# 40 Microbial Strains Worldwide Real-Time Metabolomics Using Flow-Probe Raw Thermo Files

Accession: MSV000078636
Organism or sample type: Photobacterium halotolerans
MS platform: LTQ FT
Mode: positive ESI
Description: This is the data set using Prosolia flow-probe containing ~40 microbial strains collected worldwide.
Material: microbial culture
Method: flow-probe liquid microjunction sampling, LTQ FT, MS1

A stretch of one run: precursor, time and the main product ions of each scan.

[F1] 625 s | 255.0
196.7 [1.000] | 236.9 [0.340] | 139.9 [0.239]
212.0 [0.107] | 80.7 [0.083] | 194.1 [0.077]
235.9 [0.076] | 195.1 [0.075] | 238.0 [0.069]
157.9 [0.064]

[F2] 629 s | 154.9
126.8 [1.000] | 136.7 [0.392] | 111.8 [0.293]
73.9 [0.062] | 125.9 [0.046] | 109.9 [0.043]
135.9 [0.034] | 69.8 [0.030] | 112.8 [0.023]

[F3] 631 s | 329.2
175.0 [1.000] | 311.0 [0.629] | 312.1 [0.513]
293.1 [0.409] | 294.1 [0.262] | 286.0 [0.224]
270.8 [0.166] | 198.9 [0.154] | 175.9 [0.135]
284.0 [0.127]

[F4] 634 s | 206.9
188.8 [1.000] | 80.7 [0.645] | 148.8 [0.354]
187.9 [0.120] | 206.9 [0.103] | 189.9 [0.083]
174.8 [0.052] | 196.8 [0.041] | 180.9 [0.035]
178.8 [0.031]

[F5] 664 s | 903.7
790.5 [1.000] | 885.5 [0.432] | 791.5 [0.364]
886.5 [0.186] | 859.5 [0.175] | 693.4 [0.167]
744.5 [0.128] | 867.5 [0.123] | 675.4 [0.115]
455.3 [0.098]

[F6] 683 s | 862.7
750.4 [1.000] | 748.5 [0.792] | 845.5 [0.401]
843.5 [0.394] | 749.5 [0.333] | 693.4 [0.263]
844.6 [0.188] | 819.5 [0.168] | 675.4 [0.161]
817.5 [0.161]

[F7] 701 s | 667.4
609.4 [1.000] | 631.2 [0.362] | 610.4 [0.330]
632.2 [0.138] | 648.3 [0.037] | 608.8 [0.036]
649.4 [0.031] | 550.6 [0.026] | 630.0 [0.023]
650.3 [0.021]

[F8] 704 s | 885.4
819.5 [1.000] | 820.5 [0.614] | 848.3 [0.387]
830.4 [0.325] | 866.5 [0.251] | 865.4 [0.216]
840.5 [0.159] | 821.5 [0.148] | 847.6 [0.130]
854.4 [0.122]

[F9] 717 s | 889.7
776.4 [1.000] | 871.6 [0.612] | 870.5 [0.532]
772.6 [0.273] | 872.5 [0.270] | 777.4 [0.269]
832.5 [0.267] | 853.5 [0.263] | 845.6 [0.206]
852.5 [0.188]

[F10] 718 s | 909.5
871.2 [1.000] | 872.2 [0.961] | 828.3 [0.790]
827.4 [0.660] | 794.5 [0.625] | 889.5 [0.496]
870.2 [0.369] | 826.3 [0.277] | 845.5 [0.199]
863.6 [0.190]

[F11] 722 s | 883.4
819.5 [1.000] | 817.5 [0.379] | 820.5 [0.249]
818.5 [0.240] | 863.4 [0.206] | 768.4 [0.182]
864.3 [0.176] | 865.5 [0.120] | 847.4 [0.105]
829.4 [0.088]

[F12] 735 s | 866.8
752.4 [1.000] | 847.5 [0.853] | 821.5 [0.277]
753.4 [0.251] | 829.4 [0.218] | 751.5 [0.208]
848.6 [0.198] | 835.5 [0.174] | 754.4 [0.144]
709.4 [0.143]

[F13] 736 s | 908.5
793.6 [1.000] | 871.2 [0.828] | 827.3 [0.755]
888.5 [0.646] | 870.4 [0.415] | 794.6 [0.308]
889.5 [0.251] | 825.3 [0.231] | 862.6 [0.224]
826.4 [0.219]

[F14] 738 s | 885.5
848.3 [1.000] | 831.5 [0.897] | 830.4 [0.865]
841.3 [0.577] | 849.3 [0.471] | 840.3 [0.404]
820.6 [0.386] | 866.4 [0.354] | 829.5 [0.290]
819.5 [0.271]

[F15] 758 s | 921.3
885.2 [1.000] | 883.1 [0.845] | 841.5 [0.751]
839.4 [0.652] | 806.5 [0.601] | 884.3 [0.500]
901.5 [0.480] | 840.5 [0.398] | 808.6 [0.346]
807.5 [0.332]

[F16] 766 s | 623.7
510.3 [1.000] | 605.3 [0.530] | 349.2 [0.288]
511.3 [0.264] | 606.2 [0.167] | 367.2 [0.131]
323.2 [0.095] | 464.2 [0.083] | 604.2 [0.078]
492.2 [0.063]

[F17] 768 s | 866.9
752.6 [1.000] | 847.5 [0.923] | 751.4 [0.310]
829.6 [0.301] | 850.0 [0.227] | 820.9 [0.193]
754.5 [0.192] | 709.5 [0.188] | 621.5 [0.187]
849.3 [0.187]

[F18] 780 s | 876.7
762.5 [1.000] | 764.5 [0.583] | 763.5 [0.529]
857.5 [0.525] | 693.4 [0.296] | 858.5 [0.292]
859.5 [0.253] | 675.4 [0.196] | 831.4 [0.184]
455.3 [0.170]

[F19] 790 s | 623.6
605.3 [1.000] | 349.2 [0.704] | 510.3 [0.613]
367.2 [0.278] | 323.2 [0.231] | 511.3 [0.198]
606.5 [0.197] | 604.4 [0.168] | 351.3 [0.158]
350.3 [0.128]

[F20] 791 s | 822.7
708.4 [1.000] | 803.6 [0.440] | 804.7 [0.409]
785.6 [0.229] | 706.5 [0.210] | 777.7 [0.196]
805.3 [0.165] | 776.5 [0.110] | 456.3 [0.090]
538.1 [0.090]

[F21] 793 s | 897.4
853.3 [1.000] | 833.5 [0.921] | 831.5 [0.304]
834.5 [0.304] | 877.5 [0.249] | 782.5 [0.208]
832.6 [0.183] | 843.5 [0.174] | 879.5 [0.156]
878.5 [0.151]

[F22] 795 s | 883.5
865.4 [1.000] | 847.3 [0.985] | 829.4 [0.977]
819.5 [0.887] | 864.4 [0.632] | 820.5 [0.384]
839.4 [0.344] | 863.5 [0.196] | 818.5 [0.186]
853.5 [0.166]

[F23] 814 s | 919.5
883.2 [1.000] | 806.6 [0.866] | 901.4 [0.805]
839.4 [0.593] | 804.5 [0.568] | 900.5 [0.330]
805.7 [0.275] | 882.4 [0.270] | 884.7 [0.253]
807.6 [0.244]

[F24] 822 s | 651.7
633.3 [1.000] | 377.2 [0.708] | 632.3 [0.456]
351.2 [0.373] | 395.2 [0.268] | 634.4 [0.247]
378.3 [0.190] | 369.2 [0.144] | 350.3 [0.104]
615.1 [0.087]

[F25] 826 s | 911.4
872.2 [1.000] | 828.3 [0.886] | 847.5 [0.877]
845.5 [0.809] | 857.5 [0.707] | 871.3 [0.573]
873.3 [0.455] | 846.5 [0.432] | 827.3 [0.429]
875.4 [0.415]

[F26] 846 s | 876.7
762.4 [1.000] | 764.5 [0.665] | 857.5 [0.552]
763.5 [0.465] | 693.4 [0.343] | 859.5 [0.273]
858.5 [0.271] | 831.5 [0.222] | 675.4 [0.219]
455.2 [0.166]

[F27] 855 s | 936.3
855.4 [1.000] | 899.3 [0.998] | 898.3 [0.558]
900.4 [0.490] | 854.5 [0.464] | 897.3 [0.453]
856.4 [0.419] | 853.4 [0.413] | 917.5 [0.245]
889.5 [0.156]

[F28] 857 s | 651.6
633.3 [1.000] | 377.2 [0.879] | 351.2 [0.431]
395.2 [0.327] | 632.3 [0.299] | 634.3 [0.244]
378.2 [0.189] | 369.3 [0.167] | 350.2 [0.118]
349.2 [0.109]

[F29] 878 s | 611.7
497.3 [1.000] | 496.3 [0.247] | 498.3 [0.152]
451.2 [0.070] | 593.4 [0.061] | 592.3 [0.059]
479.3 [0.058] | 499.4 [0.020]

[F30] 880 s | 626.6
607.3 [1.000] | 351.3 [0.708] | 608.1 [0.245]
369.3 [0.229] | 352.3 [0.218] | 608.7 [0.189]
512.4 [0.149] | 609.4 [0.075] | 590.5 [0.069]
370.1 [0.056]

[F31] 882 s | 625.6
606.3 [1.000] | 607.4 [0.769] | 351.3 [0.765]
511.3 [0.432] | 350.2 [0.328] | 369.3 [0.238]
512.3 [0.196] | 349.3 [0.178] | 510.4 [0.173]
508.7 [0.170]

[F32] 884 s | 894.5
875.6 [1.000] | 874.5 [0.994] | 779.5 [0.989]
780.5 [0.979] | 856.9 [0.910] | 831.6 [0.747]
857.6 [0.493] | 813.4 [0.457] | 849.5 [0.451]
858.3 [0.423]

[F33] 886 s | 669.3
610.4 [1.000] | 609.3 [0.705] | 632.3 [0.430]
631.3 [0.287] | 611.4 [0.152] | 650.7 [0.092]
633.3 [0.082] | 551.9 [0.066] | 622.4 [0.063]
650.1 [0.063]

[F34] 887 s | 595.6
482.2 [1.000] | 577.4 [0.512] | 323.2 [0.208]
483.4 [0.198] | 576.4 [0.165] | 321.3 [0.144]
578.4 [0.115] | 558.7 [0.088] | 478.7 [0.069]
341.3 [0.063]

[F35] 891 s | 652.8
633.3 [1.000] | 377.3 [0.558] | 351.2 [0.357]
634.3 [0.317] | 395.2 [0.214] | 378.2 [0.178]
369.2 [0.112] | 352.2 [0.087] | 396.2 [0.064]
635.4 [0.050]

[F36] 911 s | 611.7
497.2 [1.000] | 496.3 [0.257] | 498.3 [0.177]
451.2 [0.089] | 592.3 [0.071] | 479.2 [0.064]
593.4 [0.047] | 337.3 [0.026] | 450.2 [0.022]
499.2 [0.020]

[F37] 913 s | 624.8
605.3 [1.000] | 349.1 [0.552] | 510.3 [0.475]
606.3 [0.377] | 351.1 [0.372] | 607.4 [0.272]
323.2 [0.181] | 367.2 [0.174] | 369.2 [0.153]
511.4 [0.128]

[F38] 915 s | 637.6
524.3 [1.000] | 619.3 [0.833] | 620.4 [0.346]
618.2 [0.344] | 525.4 [0.304] | 337.2 [0.265]
578.8 [0.219] | 520.7 [0.189] | 377.2 [0.166]
363.3 [0.157]

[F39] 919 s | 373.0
256.8 [1.000] | 356.1 [0.844] | 357.1 [0.648]
254.7 [0.539] | 354.7 [0.523] | 313.0 [0.422]
355.2 [0.189] | 329.2 [0.149] | 354.2 [0.097]
245.0 [0.053]

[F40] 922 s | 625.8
606.4 [1.000] | 607.3 [0.782] | 351.2 [0.732]
608.3 [0.266] | 511.4 [0.260] | 369.2 [0.255]
350.3 [0.204] | 352.2 [0.185] | 349.3 [0.143]
588.9 [0.119]

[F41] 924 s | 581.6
468.2 [1.000] | 469.3 [0.322] | 562.9 [0.153]
562.2 [0.147] | 522.7 [0.110] | 544.7 [0.106]
464.7 [0.086] | 564.2 [0.084] | 563.4 [0.068]
422.2 [0.066]
